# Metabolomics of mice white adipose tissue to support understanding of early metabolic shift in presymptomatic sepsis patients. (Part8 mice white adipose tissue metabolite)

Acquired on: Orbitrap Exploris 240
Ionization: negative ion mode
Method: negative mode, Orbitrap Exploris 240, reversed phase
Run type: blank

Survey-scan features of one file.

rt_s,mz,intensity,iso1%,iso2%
68,167.841,1.3e5,-,-
68,159.854,1.3e5,-,-
68,275.824,1.3e5,-,-
69,241.758,5.1e5,-,-
69,129.867,3.9e5,-,-
69,243.755,3.5e5,-,-
69,239.760,2.8e5,-,-
69,255.822,2.7e5,-,-
69,123.878,2.4e5,-,-
69,249.789,1.6e5,-,-
69,125.873,3.6e6,3,65
69,215.868,3.4e6,2,64
69,187.873,4.1e5,-,-
69,219.845,3.6e5,-,-
69,219.863,3.4e5,-,-
69,257.819,2.7e5,-,-
69,189.871,2.5e5,-,-
69,221.843,2.5e5,-,-
69,251.787,2.2e5,-,-
69,213.873,1.9e5,-,-
69,143.884,1.8e5,-,-
69,228.846,1.7e5,-,-
69,178.815,1.5e5,-,-
69,145.881,1.2e5,-,-
69,230.843,1.2e5,-,-
69,259.817,1.2e5,-,-
69,253.784,1.2e5,-,-
72,242.887,1.1e6,-,-
72,252.916,6.7e5,4,-
72,232.859,6.5e5,-,-
72,259.878,5.8e5,-,-
72,122.894,5.0e5,-,-
72,234.856,4.7e5,-,-
72,243.899,4.6e5,-,-
72,244.884,3.4e5,-,-
72,269.906,3.3e5,-,-
72,214.892,2.5e5,-,-
72,224.827,2.3e5,-,-
72,222.830,2.1e5,-,-
72,224.921,2.0e5,-,-
